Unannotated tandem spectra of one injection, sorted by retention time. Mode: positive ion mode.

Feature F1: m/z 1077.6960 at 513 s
strong (>30%): 601.3102
medium (5-30%): 499.3752 500.3737 602.3136 603.3128
weak (<5%): 483.3778 497.2723 497.3639 579.3280 1075.6960

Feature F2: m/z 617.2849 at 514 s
strong (>30%): 561.2480 617.2905
medium (5-30%): 226.1196 365.1394 395.3571 562.2441 614.4221 615.3812 615.4149 615.4646

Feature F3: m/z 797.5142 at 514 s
strong (>30%): 337.1021 481.2756 797.5197
medium (5-30%): 482.2788 483.2854 483.3773 484.3813
weak (<5%): 338.1025 401.2824 776.5352

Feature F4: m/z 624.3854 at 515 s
strong (>30%): 180.9837 262.9915 621.4086
medium (5-30%): 221.1308 237.0490 319.0525 375.1240 411.3557 449.1887 622.0245

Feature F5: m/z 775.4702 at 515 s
strong (>30%): 775.4704
medium (5-30%): 89.0550 133.0836 184.0712 259.0789 299.2938 771.4591
weak (<5%): 177.1113 207.0980 325.1917

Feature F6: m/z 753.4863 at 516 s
strong (>30%): 753.4897
medium (5-30%): 337.1011 365.1324 401.2847 525.2772
weak (<5%): 367.1147 445.3142 483.3972 489.3448 732.5099

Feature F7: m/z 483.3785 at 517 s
strong (>30%): 483.3791
medium (5-30%): 378.3707 481.2718 481.3638
weak (<5%): 154.0923 247.0872 257.0865 261.1093 380.3874 409.3074

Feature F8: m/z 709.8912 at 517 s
strong (>30%): 365.1341
medium (5-30%): 119.0471 147.0447 163.0744 177.1089 207.1020 251.1280 366.1369 528.4606 546.4760

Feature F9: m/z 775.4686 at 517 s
strong (>30%): 775.4705
medium (5-30%): 365.1380
weak (<5%): 178.1276 184.0701 195.1047 199.1295 299.1815 484.3693 589.3502 731.5237

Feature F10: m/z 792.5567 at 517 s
strong (>30%): 337.1041 479.2560 481.2788 775.5327 776.5350
medium (5-30%): 184.0711 273.2403 275.0830 338.1050 371.2138

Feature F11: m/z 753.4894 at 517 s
strong (>30%): 753.4870
medium (5-30%): 163.0758 177.1082 229.1510 365.1320 445.3181 515.2747 751.5371
weak (<5%): 297.1521 337.1003

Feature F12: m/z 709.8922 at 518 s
strong (>30%): 365.1332
medium (5-30%): 133.0854 177.1094 207.1013 337.1116 366.1441 367.1461 521.3384 546.4695 547.4689

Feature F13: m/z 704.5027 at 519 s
strong (>30%): 365.1326 687.4779
medium (5-30%): 117.0878 175.1279 360.2555 366.1363 688.4796 701.4590 702.4152 702.4857

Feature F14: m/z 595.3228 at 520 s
strong (>30%): 180.9866 262.9923
medium (5-30%): 152.9953 162.9771 198.9956 234.9961 237.0524 263.9985 278.9821 319.0518

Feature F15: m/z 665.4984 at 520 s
strong (>30%): 119.0479 133.0820 147.0429 175.1291 177.1103 207.1025 251.1263 325.1947 337.1012 365.1321

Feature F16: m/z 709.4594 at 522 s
strong (>30%): 365.1333 366.1402 709.4615
medium (5-30%): 337.0943 395.2347 395.2885 401.2887 437.2229 706.4628
weak (<5%): 399.2462

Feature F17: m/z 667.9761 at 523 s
strong (>30%): 117.0869 175.1265 177.1087 233.1713 291.2107 337.1054 365.1332 621.4116 665.4261 666.4325

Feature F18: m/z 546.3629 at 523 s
strong (>30%): 223.0578 251.0532 269.0638
medium (5-30%): 177.0507 179.0670 207.0607 241.0690 252.0565 279.1187 325.1231

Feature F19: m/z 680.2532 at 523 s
strong (>30%): 337.1014 365.1344
medium (5-30%): 338.1048 366.1373
weak (<5%): 243.0962 367.1449 678.4476

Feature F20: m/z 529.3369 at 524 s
strong (>30%): 177.0518 179.0680 223.0572 251.0513
medium (5-30%): 195.0610 207.0627 224.0617 241.0680 269.0628 279.1186

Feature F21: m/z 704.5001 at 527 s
strong (>30%): 365.1325 701.4803 702.4848
medium (5-30%): 175.1305 337.1029 366.1404 687.4822 688.4818
weak (<5%): 117.0882 225.1729

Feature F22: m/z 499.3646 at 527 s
strong (>30%): 499.3597
medium (5-30%): 497.3591
weak (<5%): 111.0795 145.0958 149.0898 225.0359 263.1631 285.2741 399.2837 465.3476

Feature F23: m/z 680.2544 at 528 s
strong (>30%): 337.1021 365.1327
medium (5-30%): 338.1036 366.1357
weak (<5%): 309.2720 367.1411 516.4269

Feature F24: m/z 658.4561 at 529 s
strong (>30%): 658.4577
medium (5-30%): 115.0705 150.1336 365.1318 655.4756
weak (<5%): 125.0905 273.1076 310.2890 312.2886 337.0995

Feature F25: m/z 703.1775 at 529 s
strong (>30%): 175.1301 365.1345 447.2936 687.4686 701.4823
medium (5-30%): 117.0858 163.0704 291.2120 505.3251 688.4887

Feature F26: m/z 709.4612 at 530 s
strong (>30%): 365.1326 709.4636
medium (5-30%): 337.1037 357.2561 366.1427 707.4927
weak (<5%): 277.2109 437.2332 608.5501 706.4801

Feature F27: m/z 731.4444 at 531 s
strong (>30%): 731.4415
medium (5-30%): 337.0985 729.4481
weak (<5%): 281.1512 365.1378 366.1423 383.3839 391.2141 571.3600 729.5554

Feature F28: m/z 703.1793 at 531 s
strong (>30%): 233.1749 337.1046 365.1349 367.0629 687.4772 701.4268 701.4759
medium (5-30%): 117.0879 157.1171 688.4804

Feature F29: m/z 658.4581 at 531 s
strong (>30%): 658.4548
medium (5-30%): 125.0797 137.1311 187.0468 264.8490 311.2976 365.1308 643.4434 655.5122 656.4489

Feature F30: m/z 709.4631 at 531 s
strong (>30%): 365.1341 709.4598
medium (5-30%): 357.2590 366.1400 706.1411 706.3849
weak (<5%): 337.1017 367.1375 395.2982 419.2330

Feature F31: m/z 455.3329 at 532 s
strong (>30%): 455.3309
medium (5-30%): 133.0958 147.1155 163.1464 327.0759 383.1343 409.3428 436.3697 437.3378 453.3241

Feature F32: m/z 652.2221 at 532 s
strong (>30%): 337.1028
medium (5-30%): 309.2765 338.1066 339.1088
weak (<5%): 185.1319 310.2812 649.4655 650.5980

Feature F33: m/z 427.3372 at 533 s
strong (>30%): 427.3364
medium (5-30%): 105.0623 119.0833 128.0608 135.0783 145.0995 159.1128
weak (<5%): 173.1311 269.2321 393.3395

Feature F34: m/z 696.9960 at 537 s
strong (>30%): 117.0858 175.1287 186.1198 233.1685 423.1251 563.3674
medium (5-30%): 159.1342 367.0646 447.3017 621.4165

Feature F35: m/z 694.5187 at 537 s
strong (>30%): 117.0871 157.1183 175.1286 233.1710 291.2112 349.2552 621.4197 679.4565
medium (5-30%): 204.1522 563.3749

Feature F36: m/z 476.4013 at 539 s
strong (>30%): 309.2768
medium (5-30%): 107.0835 109.0974 121.0984 133.0984 147.1152 161.1298 175.1432 189.1606 310.2797

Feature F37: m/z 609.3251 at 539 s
strong (>30%): 309.2801 327.2251 609.3266
medium (5-30%): 328.2301 395.3661 413.3767 479.2545 497.1992 507.2589 553.2613

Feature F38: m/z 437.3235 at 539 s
strong (>30%): 437.3216
medium (5-30%): 110.1007 135.1190 151.1084 162.9743 164.1522 169.0436 173.1288 215.1414 282.1640

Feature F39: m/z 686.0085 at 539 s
strong (>30%): 159.1301 229.1406 233.1729 269.1748 311.2958 327.2265 337.1019 337.2709 367.2642 368.2693

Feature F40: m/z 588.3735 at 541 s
strong (>30%): 209.0061 237.0005 255.0104
medium (5-30%): 165.0158 190.9946 238.0065 256.0104 311.0735
weak (<5%): 172.0295 210.0105

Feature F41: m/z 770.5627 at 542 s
strong (>30%): 171.1368 227.1974 767.4925 768.5046
medium (5-30%): 133.0827 172.1334 228.2041 311.2915 337.0992 767.4180

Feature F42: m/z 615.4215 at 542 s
strong (>30%): 613.4126 615.4188
medium (5-30%): 129.0851 143.1017 273.2434 337.1035 337.1998 497.3462 545.3360 613.3695

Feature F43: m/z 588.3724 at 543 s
strong (>30%): 236.9996 255.0099
medium (5-30%): 171.0240 190.9948 209.0047 227.0155 238.0043 256.0128 305.2414 311.0715

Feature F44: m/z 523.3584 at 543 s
strong (>30%): 523.3561
medium (5-30%): 93.0628 109.0959 123.1148 133.0945 309.2791 310.2755 313.2771 375.3164 521.3445

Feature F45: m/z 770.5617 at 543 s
strong (>30%): 171.1352 227.1978 337.1028 767.5021 768.5106
medium (5-30%): 115.0728 177.1083 228.1999 455.3401 767.4020

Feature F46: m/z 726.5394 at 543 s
strong (>30%): 171.1353 199.1639 227.1969
medium (5-30%): 177.1084 228.1997 337.0984 723.3898 723.4699 724.4793 724.5580

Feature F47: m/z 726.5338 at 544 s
strong (>30%): 171.1360 227.1979
medium (5-30%): 133.0842 172.1367 199.1335 221.1364 337.1009 723.3875 723.4766 724.4741

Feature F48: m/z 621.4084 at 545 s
strong (>30%): 337.1056 621.4089
medium (5-30%): 145.0957 211.0284 221.0027 267.0841 285.0244 313.2411 359.2568 393.2063

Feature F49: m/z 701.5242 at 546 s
strong (>30%): 117.0873 175.1272 233.1703 337.1010 367.0640 425.1387 699.4440
medium (5-30%): 423.1275 698.4833 698.9695

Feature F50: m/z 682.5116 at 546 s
strong (>30%): 227.1966 337.1015 365.1349
medium (5-30%): 171.1354 228.2036 311.2956 338.1053 366.1367 679.4457 680.4534

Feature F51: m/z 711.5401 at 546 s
strong (>30%): 365.1360 709.4672 711.5380
medium (5-30%): 337.1093 357.2644 366.1405 367.1379 572.4050 708.4031 709.3943

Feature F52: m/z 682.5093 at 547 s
strong (>30%): 171.1347 227.1967 337.1023 365.1343 366.1385
medium (5-30%): 199.1297 228.2039 338.1108 679.4479 680.4561

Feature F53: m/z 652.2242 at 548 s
strong (>30%): 337.1029
medium (5-30%): 278.9875 296.9977 335.0507 338.1062
weak (<5%): 339.1074 353.0619 409.1243

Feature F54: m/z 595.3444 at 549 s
strong (>30%): 595.3429
medium (5-30%): 465.2080 539.2807 540.2861
weak (<5%): 199.1304 259.0331 483.2199 493.2826 521.2770 593.3744

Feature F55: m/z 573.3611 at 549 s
strong (>30%): 257.0276
medium (5-30%): 139.0359 165.0136 171.0283 183.0271 211.0204 239.0140 243.0149 258.0307 365.1371

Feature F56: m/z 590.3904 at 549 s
strong (>30%): 257.0269
medium (5-30%): 167.0299 183.0270 211.0214 239.0178 258.0310 313.0884
weak (<5%): 165.0181 212.0210 275.0367

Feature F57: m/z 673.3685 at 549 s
strong (>30%): 407.2000 673.3676
medium (5-30%): 279.1229 365.1364 408.2024 487.1678 499.2454 543.2339 617.3065 671.4421

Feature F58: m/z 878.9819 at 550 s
strong (>30%): 133.0821 177.1075 207.1025 251.1306 878.9797
medium (5-30%): 89.0543 119.0495 189.0936 191.0697 231.1399

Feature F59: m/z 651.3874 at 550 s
strong (>30%): 337.1032
medium (5-30%): 278.9882 296.9992 338.1057
weak (<5%): 207.0031 260.9826 335.0601 339.1168 353.0667 409.1269

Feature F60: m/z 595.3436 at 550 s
strong (>30%): 595.3413
medium (5-30%): 227.1988 257.0309 311.2928 537.2659 539.2876 540.2830 593.3298
weak (<5%): 199.1343 199.1637

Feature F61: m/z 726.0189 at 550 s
strong (>30%): 117.0871 157.1185 175.1294 186.1220 233.1717
medium (5-30%): 291.2131 389.2493 447.2870 505.3329 723.4806

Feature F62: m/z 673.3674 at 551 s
strong (>30%): 407.2014 673.3665
medium (5-30%): 149.1297 279.1221 280.1291 379.1427 408.2031 487.1709 543.2329 617.3058

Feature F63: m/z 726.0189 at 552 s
strong (>30%): 117.0873 157.1179 175.1295 186.1201 215.1424 233.1726 291.2137 389.2464 447.2922
medium (5-30%): 407.2979

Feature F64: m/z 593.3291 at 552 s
strong (>30%): 199.1275 257.0238 537.2676 593.3286
medium (5-30%): 171.1361 227.1988 463.1952 539.2858 591.3862 591.4357

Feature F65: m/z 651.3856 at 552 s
strong (>30%): 278.9889 337.1028
medium (5-30%): 207.0013 232.9854 250.9913 335.0484 338.1053 353.0695 409.1224
weak (<5%): 297.0005

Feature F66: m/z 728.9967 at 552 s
strong (>30%): 117.0855 389.2434 447.2879 726.4738 729.0035
medium (5-30%): 175.1298 233.1748 505.3359 726.5321 727.4724

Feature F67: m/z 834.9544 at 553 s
strong (>30%): 133.0828 147.0434 163.0751 177.1110 207.1011 233.1162 251.1288 834.9565
medium (5-30%): 119.0487 295.1568

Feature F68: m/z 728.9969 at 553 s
strong (>30%): 175.1278 389.2509 505.3355 729.0008
medium (5-30%): 215.1386 233.1721 273.1927 447.2904 563.3779 727.4910

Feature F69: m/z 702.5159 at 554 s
strong (>30%): 540.4636 542.4462
medium (5-30%): 291.2202 337.0976 365.1262 369.0798 389.2585 541.4566 687.4905 702.5175

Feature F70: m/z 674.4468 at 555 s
strong (>30%): 277.0683 305.0633 323.0735 379.1351 407.2075
medium (5-30%): 249.0722 324.0847 380.1460 435.2046 671.4834

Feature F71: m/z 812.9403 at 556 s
strong (>30%): 133.0823 147.0420 163.0749 177.1095 207.1001 251.1279 295.1531 812.9410
medium (5-30%): 89.0566 233.1198

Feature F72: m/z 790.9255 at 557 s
strong (>30%): 89.0552 133.0835 163.0772 177.1097 207.1021 221.1323 251.1298 295.1551
medium (5-30%): 147.0451 790.9184

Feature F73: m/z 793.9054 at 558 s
strong (>30%): 133.0816 163.0767 177.1097 207.1018 208.1040 251.1290 790.5605 791.4285 791.5478 793.8979

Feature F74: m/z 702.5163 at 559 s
strong (>30%): 540.4589 541.4591
medium (5-30%): 175.1310 176.1347 233.1706 273.1894 389.2482 699.4655 700.4777 702.5067

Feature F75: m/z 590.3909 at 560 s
strong (>30%): 257.0279
medium (5-30%): 199.1281 211.0027 211.0234 239.0167 309.2770 310.2904 320.2451 428.4078 587.4328

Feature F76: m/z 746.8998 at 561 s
strong (>30%): 133.0831 163.0733 177.1086 207.1022 251.1281
medium (5-30%): 89.0550 119.0480 147.0426 221.1365 233.1161

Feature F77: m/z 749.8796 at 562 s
strong (>30%): 133.0818 147.0437 163.0758 177.1067 207.1016 208.1044 221.1362 251.1272 746.9018 747.5233

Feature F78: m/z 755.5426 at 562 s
strong (>30%): 117.0870 175.1276 233.1704 722.5651 751.3543 752.3615
medium (5-30%): 215.1622 244.1616 291.2155 560.4994

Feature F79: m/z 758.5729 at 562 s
strong (>30%): 143.1032 175.1298 243.2078 260.2321 278.2433 371.2388 445.2245 447.2881 505.3267 621.4131

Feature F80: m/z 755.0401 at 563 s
strong (>30%): 117.0879 175.1305 215.1417 233.1731 291.2119 751.8646 755.0393
medium (5-30%): 447.3027 560.5049 752.8658

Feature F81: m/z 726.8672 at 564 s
strong (>30%): 119.0486 133.0815 147.0447 163.0749 177.1084 207.1044 251.1269
medium (5-30%): 159.0964 295.1573 585.4156

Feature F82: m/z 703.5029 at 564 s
strong (>30%): 367.0628 423.1307 585.4088 703.4969
medium (5-30%): 273.1817 291.2107 365.1320 368.0696 540.4637 701.5054

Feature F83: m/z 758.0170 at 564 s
strong (>30%): 117.0885 175.1278 291.2197 505.3366 563.3697 755.0435 755.5432 758.0167
medium (5-30%): 215.1416 722.5496

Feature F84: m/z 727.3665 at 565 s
strong (>30%): 119.0502 133.0824 147.0428 163.0758 207.1004 251.1275
medium (5-30%): 89.0561 159.0981 177.1122 724.3963

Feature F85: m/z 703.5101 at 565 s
strong (>30%): 119.0469 133.0825 147.0418 163.0763 177.1068 207.1028 251.1280 351.0656 367.0635 701.4858

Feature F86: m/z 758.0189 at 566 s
strong (>30%): 758.0167
medium (5-30%): 115.0721 186.1206 302.2085 389.2489 447.2938 505.3305 560.5043 679.4570 755.5296

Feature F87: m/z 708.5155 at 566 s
strong (>30%): 365.1331 705.3809 706.3804
medium (5-30%): 117.0858 133.0826 203.1232 207.0974 705.4481 706.1404 706.4559

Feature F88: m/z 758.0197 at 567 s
strong (>30%): 758.0193
medium (5-30%): 175.1306 186.1213 233.1725 389.2459 447.2920 505.3329 560.5010 563.3795 755.5504

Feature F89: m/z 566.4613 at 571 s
strong (>30%): 311.2929
medium (5-30%): 95.0779 111.0757 131.0770 187.1311 197.0777 312.2905 563.4317 563.6525 564.4823

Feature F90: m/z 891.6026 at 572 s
strong (>30%): 891.5992
medium (5-30%): 133.0981 278.2401 293.2092 337.1116 533.8109 708.6357 758.5217 888.6353 889.6415

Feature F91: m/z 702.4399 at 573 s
strong (>30%): 295.0065 313.0170
medium (5-30%): 223.0199 249.0009 267.0110 296.0089 311.0003 314.0208 369.0819 425.1409

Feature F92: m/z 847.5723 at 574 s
strong (>30%): 847.5807
medium (5-30%): 227.1965 255.2321 283.2630 337.1021 505.3725 507.3806 844.6611 845.5593 845.6173

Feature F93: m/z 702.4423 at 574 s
strong (>30%): 249.0004 295.0050 313.0168 369.0795
medium (5-30%): 267.0112 296.0109 333.0347 351.0673 425.1392 702.4501

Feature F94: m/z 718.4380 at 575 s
strong (>30%): 237.0043 267.0865 293.0649 311.0055 337.1061 339.1457 367.1374 395.1340 423.1973 525.2780

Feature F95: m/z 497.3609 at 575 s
strong (>30%): 497.3557
medium (5-30%): 122.1427 147.1126 149.1294 165.1227 331.2283 362.1246 400.2818 437.3413 481.3644

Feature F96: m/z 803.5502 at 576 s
strong (>30%): 803.5535
medium (5-30%): 171.1319 256.2340 365.1327 412.0195
weak (<5%): 85.1001 200.1724 801.4173 801.4621 801.5377

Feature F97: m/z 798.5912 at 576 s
strong (>30%): 199.1652 227.1977 255.2283 483.3780 484.3798
medium (5-30%): 171.1367 177.1085 184.0702 228.1994 337.0992

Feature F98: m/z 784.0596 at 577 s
strong (>30%): 117.0865 157.1179 175.1289 186.1204 233.1716 291.2182 389.2463 447.2931 781.5849 784.0608

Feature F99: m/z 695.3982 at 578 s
strong (>30%): 695.3962
medium (5-30%): 107.0802 189.1102 227.1213 489.3558 491.3754 621.3236 639.3314 693.3776 693.4612

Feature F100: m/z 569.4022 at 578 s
strong (>30%): 569.3996
medium (5-30%): 567.4152 567.4576
weak (<5%): 142.9379 153.0895 159.1198 405.3506 409.3076 566.4528 566.4858

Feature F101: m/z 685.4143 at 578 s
strong (>30%): 295.0036 297.0219 315.0295
medium (5-30%): 157.1172 225.0364 267.0117 269.0237 298.0277 313.0174 316.0334

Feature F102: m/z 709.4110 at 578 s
strong (>30%): 707.3959 709.4106
medium (5-30%): 365.1320 651.3324 653.3487
weak (<5%): 199.1661 577.2599 579.2753 652.3317 654.3547

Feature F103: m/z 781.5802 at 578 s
strong (>30%): 115.0722 117.0874 157.1182 175.1300 186.1203 233.1714 291.2141 447.2931 465.3423 505.3307

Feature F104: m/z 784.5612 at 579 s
strong (>30%): 117.0865 157.1175 175.1302 186.1194 215.1471 233.1700 244.1629 291.2139 447.2931 784.5591

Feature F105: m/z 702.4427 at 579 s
strong (>30%): 297.0213 315.0325
medium (5-30%): 223.0219 248.9981 267.0102 295.0047 313.0168 369.0811 371.0956 427.1567

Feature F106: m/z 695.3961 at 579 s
strong (>30%): 695.3942
medium (5-30%): 109.0968 125.0933 169.0258 189.1142 227.1263 492.3694 661.4857 693.4547 693.4946

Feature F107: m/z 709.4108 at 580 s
strong (>30%): 707.3955 709.4111
medium (5-30%): 651.3320 653.3495
weak (<5%): 199.1674 227.1960 298.0240 315.0311 579.2791 654.3556

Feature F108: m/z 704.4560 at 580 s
strong (>30%): 297.0225 315.0320
medium (5-30%): 225.0365 251.0168 267.0109 295.0062 298.0235 313.0183 316.0351 371.0943

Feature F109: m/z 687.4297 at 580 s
strong (>30%): 297.0205 315.0305
medium (5-30%): 207.0257 223.0193 225.0369 267.0088 269.0271 298.0199 313.0162 316.0353

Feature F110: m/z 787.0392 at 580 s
strong (>30%): 175.1280 563.3727 784.5580 787.0405
medium (5-30%): 117.0873 186.1222 273.1835 447.2973 505.3329 621.4125

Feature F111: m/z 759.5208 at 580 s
strong (>30%): 759.5224
medium (5-30%): 87.0559 365.1389 445.2314 756.5177 757.5130
weak (<5%): 143.0916 453.3761 755.5859 756.6207

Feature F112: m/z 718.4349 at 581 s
strong (>30%): 239.0899 323.1485 423.2001 715.4949 716.5015
medium (5-30%): 267.0838 295.1529 397.2174 424.1993 497.2723

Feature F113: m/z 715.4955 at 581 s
strong (>30%): 423.1960 715.4937
medium (5-30%): 267.0836 295.1496 311.0749 323.1478 367.1343 397.2175 497.2778 712.4189

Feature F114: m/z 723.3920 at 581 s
strong (>30%): 723.3916
medium (5-30%): 667.3311 668.3351
weak (<5%): 283.2592 333.0334 337.1027 593.3340 611.2685 669.3377 721.4907

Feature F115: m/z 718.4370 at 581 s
strong (>30%): 323.1452 423.1993 424.2034 715.4943 716.4993
medium (5-30%): 239.0881 295.1516 367.1353 397.2229 497.2709

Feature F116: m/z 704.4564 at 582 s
strong (>30%): 297.0224 315.0334
medium (5-30%): 267.0095 295.0030 298.0251 313.0150 337.1031 365.1356 371.0936 427.1564

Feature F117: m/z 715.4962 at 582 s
strong (>30%): 715.4935
medium (5-30%): 236.9980 264.9944 293.0659 323.1461 325.1930 367.1366 397.2307 423.2027 497.2736

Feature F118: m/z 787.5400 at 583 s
strong (>30%): 175.1280 186.1188 244.1671 393.2958 505.3292 679.4608 785.0577 785.5302 786.0305 787.5427

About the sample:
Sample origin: Homo sapiens
Instrument: maXis
Study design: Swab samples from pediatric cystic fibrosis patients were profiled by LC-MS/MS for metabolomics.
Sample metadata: clinical group: pediatric cystic fibrosis; method: maXis LC-MS/MS
Study: Pediatric CF samples
Tags: Cystic fibrosis, pediatric
Accession: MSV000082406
